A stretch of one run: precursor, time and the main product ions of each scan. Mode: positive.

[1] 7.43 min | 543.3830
peak	Ion m/z	Relative
1	99.0801	532
2	175.1364	702
3	215.1450	816
4	217.1575	459
5	313.2343	564
6	467.3491	449
7	501.3569	610
8	524.3604	440
9	537.3627	454
10	541.3732	1000

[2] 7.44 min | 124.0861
peak	Ion m/z	Relative
1	97.0993	115
2	108.0572	62
3	109.8835	64
4	124.0857	1000

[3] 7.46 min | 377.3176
peak	Ion m/z	Relative
1	89.0595	185
2	93.0729	271
3	129.0694	195
4	147.8532	185
5	151.0907	215
6	157.1040	276
7	158.9933	208
8	159.1151	182
9	375.2833	200
10	377.3173	1000

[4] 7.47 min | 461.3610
peak	Ion m/z	Relative
1	153.0888	643
2	161.1303	435
3	203.1805	411
4	276.2792	432
5	303.1885	353
6	415.3555	664
7	423.3325	511
8	441.3029	389
9	443.3434	1000
10	459.2815	475

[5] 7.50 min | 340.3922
peak	Ion m/z	Relative
1	95.0842	138
2	97.1267	54
3	135.1180	71
4	149.1299	60
5	189.1680	46
6	277.2217	53
7	292.6779	48
8	303.2972	48
9	338.3405	86
10	340.3920	1000

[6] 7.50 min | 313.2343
peak	Ion m/z	Relative
1	151.1151	116
2	164.1570	122
3	189.1215	164
4	197.1947	126
5	257.1519	147
6	295.7094	137
7	302.6936	128
8	311.2222	124
9	311.2599	130
10	313.2351	1000

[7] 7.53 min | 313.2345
peak	Ion m/z	Relative
1	98.1048	102
2	109.1053	102
3	126.0939	99
4	149.1030	105
5	157.1196	117
6	191.1444	100
7	269.1317	109
8	271.1577	122
9	297.2804	100
10	313.2321	1000

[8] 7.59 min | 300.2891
peak	Ion m/z	Relative
1	93.0716	227
2	95.0900	164
3	97.1025	262
4	139.1073	171
5	247.2259	229
6	281.2481	425
7	282.2809	213
8	283.2716	171
9	289.6859	182
10	300.2852	1000

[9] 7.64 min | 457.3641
peak	Ion m/z	Relative
1	175.1449	78
2	187.1481	84
3	189.1606	77
4	421.3453	349
5	422.3464	182
6	437.3363	90
7	439.3567	206
8	440.3564	131
9	455.3515	1000
10	457.3579	893

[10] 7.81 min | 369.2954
peak	Ion m/z	Relative
1	95.0861	179
2	104.0688	321
3	159.1283	174
4	183.1867	194
5	312.2802	172
6	352.3527	197
7	367.2006	242
8	367.2978	278
9	367.3330	260
10	369.2956	1000

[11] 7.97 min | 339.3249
peak	Ion m/z	Relative
1	97.1003	763
2	125.0973	538
3	129.0898	550
4	149.1338	650
5	163.1524	619
6	177.1586	656
7	181.1542	881
8	205.1889	631
9	219.2117	625
10	321.3132	1000

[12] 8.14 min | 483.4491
peak	Ion m/z	Relative
1	95.1005	77
2	109.1231	89
3	123.1356	72
4	125.1167	141
5	135.1414	103
6	143.1304	81
7	171.1318	192
8	445.4436	101
9	481.4308	321
10	483.4510	1000

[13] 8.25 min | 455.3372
peak	Ion m/z	Relative
1	93.0720	81
2	149.1294	94
3	177.1268	100
4	191.1391	100
5	213.1574	77
6	377.3360	87
7	438.3444	78
8	439.3683	107
9	453.3416	103
10	455.3357	1000

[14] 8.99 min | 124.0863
peak	Ion m/z	Relative
1	107.0573	23
2	124.0865	1000

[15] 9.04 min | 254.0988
peak	Ion m/z	Relative
1	87.0435	139
2	101.0590	109
3	116.9738	49
4	168.0749	46
5	172.0957	1000
6	173.0970	89
7	194.0792	157
8	226.1488	57
9	252.1712	57
10	254.0974	609

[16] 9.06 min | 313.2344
peak	Ion m/z	Relative
1	141.0583	42
2	160.9736	45
3	161.0897	36
4	165.1267	33
5	181.0435	38
6	187.1476	38
7	255.1171	35
8	276.2815	32
9	303.1891	36
10	313.2354	1000

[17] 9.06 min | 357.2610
peak	Ion m/z	Relative
1	123.1162	38
2	148.9870	46
3	237.1259	35
4	250.1865	35
5	254.2468	33
6	264.2787	39
7	332.1127	33
8	332.1961	33
9	355.2780	111
10	357.2601	1000

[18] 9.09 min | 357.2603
peak	Ion m/z	Relative
1	107.0786	44
2	141.1645	46
3	184.1003	40
4	215.1435	40
5	249.2345	41
6	271.1551	41
7	326.2332	39
8	355.2804	203
9	355.3601	37
10	357.2603	1000

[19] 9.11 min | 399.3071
peak	Ion m/z	Relative
1	121.1091	81
2	147.1137	148
3	151.1568	63
4	217.1835	65
5	247.2514	99
6	254.1101	63
7	255.1056	69
8	321.0291	62
9	397.3735	275
10	399.3067	1000

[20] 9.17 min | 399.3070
peak	Ion m/z	Relative
1	91.0474	71
2	172.0992	61
3	175.1589	67
4	179.1306	63
5	189.1712	77
6	225.0860	62
7	314.1704	67
8	357.2855	63
9	397.3690	79
10	399.3095	1000

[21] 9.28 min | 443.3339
peak	Ion m/z	Relative
1	95.0815	208
2	110.1025	178
3	117.0728	170
4	123.1165	208
5	270.1033	183
6	404.2140	183
7	409.2740	199
8	441.3033	232
9	441.3720	232
10	443.3341	1000

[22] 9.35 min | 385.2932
peak	Ion m/z	Relative
1	95.0882	105
2	114.0892	94
3	115.0809	86
4	121.1060	86
5	135.1129	96
6	181.1237	84
7	230.1519	81
8	383.2700	177
9	383.3137	103
10	385.2930	1000

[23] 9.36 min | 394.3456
peak	Ion m/z	Relative
1	173.0953	23
2	180.0950	24
3	251.1694	37
4	268.1808	39
5	283.2374	30
6	322.2487	29
7	323.2663	37
8	377.3181	33
9	379.2967	26
10	394.3468	1000

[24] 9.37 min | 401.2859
peak	Ion m/z	Relative
1	83.0945	67
2	219.1629	67
3	233.0988	66
4	299.1900	75
5	300.1709	67
6	376.2599	82
7	396.7188	70
8	396.9921	61
9	399.3073	1000
10	401.2875	579

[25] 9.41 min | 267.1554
peak	Ion m/z	Relative
1	87.0441	82
2	95.0243	82
3	100.0822	73
4	101.0582	167
5	112.0807	88
6	172.0998	247
7	186.1119	533
8	195.0874	75
9	208.0929	79
10	267.1568	1000

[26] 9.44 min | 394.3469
peak	Ion m/z	Relative
1	93.0711	83
2	127.1483	87
3	159.1224	89
4	175.0956	90
5	323.2575	126
6	349.1920	105
7	351.2047	87
8	377.3159	98
9	379.3114	104
10	394.3460	1000

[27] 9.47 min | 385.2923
peak	Ion m/z	Relative
1	103.0575	146
2	144.0610	81
3	273.1329	95
4	281.0187	86
5	287.1508	92
6	325.1319	85
7	343.2514	81
8	346.1156	106
9	383.2774	141
10	385.2914	1000

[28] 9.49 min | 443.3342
peak	Ion m/z	Relative
1	88.0468	186
2	99.0883	147
3	124.0843	140
4	149.1351	169
5	189.1630	140
6	287.2352	150
7	383.3701	159
8	399.2497	169
9	441.3641	295
10	443.3336	1000

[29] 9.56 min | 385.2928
peak	Ion m/z	Relative
1	163.1454	172
2	175.1065	150
3	176.1288	152
4	177.0296	191
5	333.2374	150
6	338.3523	186
7	339.0108	213
8	383.2137	183
9	383.3309	199
10	385.2928	1000

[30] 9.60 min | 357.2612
peak	Ion m/z	Relative
1	121.1059	32
2	125.1052	27
3	190.0555	26
4	205.1211	20
5	226.0655	22
6	296.2267	25
7	312.2214	20
8	355.2802	205
9	355.3705	23
10	357.2623	1000

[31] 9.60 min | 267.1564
peak	Ion m/z	Relative
1	80.9431	73
2	87.0412	126
3	101.0583	70
4	172.0974	191
5	186.1117	583
6	205.1268	77
7	207.1420	86
8	224.9698	70
9	240.1203	81
10	267.1572	1000

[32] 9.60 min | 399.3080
peak	Ion m/z	Relative
1	166.1298	46
2	167.0818	60
3	234.0988	48
4	239.0618	56
5	356.7486	59
6	374.2039	47
7	379.2357	52
8	397.3029	70
9	397.3349	53
10	399.3086	1000

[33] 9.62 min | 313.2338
peak	Ion m/z	Relative
1	109.0660	33
2	125.0982	35
3	143.0864	40
4	154.0942	43
5	161.0995	31
6	272.1148	31
7	293.1952	34
8	295.1217	36
9	311.2188	34
10	313.2346	1000

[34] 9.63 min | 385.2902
peak	Ion m/z	Relative
1	117.0856	117
2	133.1051	127
3	138.1032	133
4	189.0532	131
5	216.9198	123
6	277.2913	115
7	332.3404	115
8	383.2007	127
9	383.3284	309
10	385.2921	1000

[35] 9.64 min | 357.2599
peak	Ion m/z	Relative
1	100.0382	24
2	169.0660	24
3	178.0940	28
4	186.1152	29
5	223.0975	22
6	227.1334	25
7	243.0863	24
8	335.9564	27
9	355.2802	294
10	357.2608	1000

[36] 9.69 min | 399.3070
peak	Ion m/z	Relative
1	145.1007	35
2	172.1006	39
3	177.0027	26
4	199.0867	29
5	271.1516	33
6	299.1551	32
7	314.1383	35
8	331.1811	27
9	341.2832	29
10	399.3077	1000

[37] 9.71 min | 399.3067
peak	Ion m/z	Relative
1	149.0961	70
2	231.0363	94
3	256.2158	69
4	268.0994	81
5	271.0044	75
6	299.1509	177
7	349.2105	76
8	357.1461	81
9	397.2920	67
10	399.3068	1000

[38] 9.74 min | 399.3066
peak	Ion m/z	Relative
1	172.1328	70
2	184.8860	47
3	208.9597	76
4	226.9508	54
5	254.0944	48
6	270.1051	54
7	299.1727	48
8	333.2053	50
9	337.1346	60
10	399.3069	1000

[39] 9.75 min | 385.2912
peak	Ion m/z	Relative
1	100.0820	97
2	109.0661	84
3	161.0214	117
4	165.1623	88
5	241.2024	85
6	255.2175	93
7	338.3464	84
8	383.2824	96
9	383.3122	170
10	385.2926	1000

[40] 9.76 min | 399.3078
peak	Ion m/z	Relative
1	172.1069	46
2	203.0532	39
3	207.1274	49
4	254.1135	49
5	299.1609	105
6	355.9750	43
7	397.2298	40
8	397.2813	68
9	397.3482	61
10	399.3089	1000

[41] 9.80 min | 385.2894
peak	Ion m/z	Relative
1	95.0816	73
2	109.0592	95
3	153.0867	92
4	177.1404	82
5	191.0570	83
6	295.8295	85
7	366.3230	74
8	383.3138	74
9	383.4514	79
10	385.2921	1000

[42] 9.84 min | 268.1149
peak	Ion m/z	Relative
1	81.0431	135
2	87.0428	122
3	101.0598	181
4	133.1052	100
5	172.0936	311
6	172.1157	137
7	186.1094	911
8	187.1182	102
9	189.0643	128
10	268.1152	1000

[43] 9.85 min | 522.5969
peak	Ion m/z	Relative
1	184.0760	49
2	270.3169	82
3	279.1619	50
4	283.1521	50
5	298.3518	98
6	385.1895	52
7	389.7604	50
8	398.9750	48
9	509.4094	49
10	522.5972	1000

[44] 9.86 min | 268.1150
peak	Ion m/z	Relative
1	101.0574	235
2	170.1433	155
3	172.0957	568
4	173.0967	148
5	186.1117	542
6	187.1185	143
7	195.1012	150
8	249.1468	146
9	253.1288	230
10	268.1156	1000

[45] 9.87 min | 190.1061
peak	Ion m/z	Relative
1	87.0457	213
2	108.0712	160
3	109.0744	144
4	130.0858	376
5	148.1073	207
6	149.1058	135
7	150.1028	172
8	172.0846	188
9	173.0732	147
10	190.1056	1000

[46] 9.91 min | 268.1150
peak	Ion m/z	Relative
1	85.0653	176
2	101.0564	202
3	172.0967	280
4	173.0970	167
5	186.1106	663
6	208.1619	231
7	211.0979	170
8	217.0902	187
9	223.0951	190
10	268.1156	1000

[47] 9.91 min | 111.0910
peak	Ion m/z	Relative
1	106.0150	70
2	111.0917	1000

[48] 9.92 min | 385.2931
peak	Ion m/z	Relative
1	95.0902	181
2	140.1390	181
3	162.9015	150
4	180.1459	257
5	194.0685	186
6	255.0813	160
7	267.1274	173
8	368.2895	150
9	383.2668	157
10	385.2907	1000

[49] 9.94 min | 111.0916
peak	Ion m/z	Relative
1	110.0550	117
2	110.0723	685
3	111.0710	249
4	111.0917	1000

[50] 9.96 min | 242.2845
peak	Ion m/z	Relative
1	99.0428	298
2	155.0810	249
3	156.0580	278
4	162.0983	215
5	165.1219	302
6	186.1023	259
7	186.9902	302
8	187.2322	254
9	211.1270	351
10	242.2866	1000

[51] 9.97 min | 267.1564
peak	Ion m/z	Relative
1	87.0405	147
2	167.1128	147
3	172.0976	204
4	180.0767	151
5	182.8754	147
6	186.1484	159
7	223.0211	149
8	245.1808	185
9	249.0561	226
10	267.1560	1000

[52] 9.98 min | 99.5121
peak	Ion m/z	Relative
1	74.9387	75
2	78.9973	101
3	79.9950	73
4	87.0038	285
5	88.0037	1000
6	88.0223	247
7	89.0004	124
8	97.0087	935
9	97.0273	125
10	98.0064	518

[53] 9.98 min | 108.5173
peak	Ion m/z	Relative
1	87.0022	492
2	87.0217	105
3	88.9986	96
4	91.0150	80
5	96.0070	311
6	97.0190	123
7	98.0116	1000
8	99.0168	86
9	100.0104	66
10	100.0323	61

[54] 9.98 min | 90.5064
peak	Ion m/z	Relative
1	77.9988	156
2	78.9997	128
3	79.0169	778
4	82.0179	158
5	83.9922	178
6	87.0026	889
7	88.0027	519
8	88.0224	1000
9	88.1138	123
10	89.0006	210

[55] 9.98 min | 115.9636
peak	Ion m/z	Relative
1	82.9948	156
2	89.9540	121
3	91.9582	126
4	91.9963	139
5	96.0034	262
6	97.9719	204
7	97.9928	123
8	104.0102	128
9	105.0081	214
10	115.9637	1000

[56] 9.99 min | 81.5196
peak	Ion m/z	Relative
1	79.0175	1000
2	79.0916	36
3	79.8875	52

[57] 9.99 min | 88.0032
peak	Ion m/z	Relative
1	74.9361	203
2	77.9981	391
3	79.0020	396
4	79.9959	324
5	81.9351	184
6	86.0063	290
7	88.0047	1000

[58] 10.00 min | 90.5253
peak	Ion m/z	Relative
1	77.9360	106
2	77.9983	122
3	79.0168	354
4	84.9918	119
5	86.9717	106
6	87.0024	440
7	88.0045	255
8	88.0222	1000
9	89.0027	106
10	89.0250	121

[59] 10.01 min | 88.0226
peak	Ion m/z	Relative
1	78.0010	981
2	78.9962	582
3	82.9985	825
4	86.0068	1000
5	88.0229	776

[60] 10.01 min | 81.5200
peak	Ion m/z	Relative
1	79.0170	1000
2	79.5148	107
3	79.6531	75

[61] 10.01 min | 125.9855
peak	Ion m/z	Relative
1	79.0156	154
2	84.0560	128
3	84.9594	1000
4	85.9899	179
5	88.0224	217
6	102.9691	207
7	108.9602	134
8	114.0211	267
9	116.9707	136
10	124.0531	174

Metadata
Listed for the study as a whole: Homo sapiens, environmental samples
MS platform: maXis
Preparation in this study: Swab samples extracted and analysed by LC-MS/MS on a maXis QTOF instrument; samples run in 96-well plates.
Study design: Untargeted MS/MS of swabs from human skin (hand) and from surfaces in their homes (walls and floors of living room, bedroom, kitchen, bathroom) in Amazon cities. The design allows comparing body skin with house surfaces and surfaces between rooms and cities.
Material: house wall surface
Study: Amazon skin and environmental samples
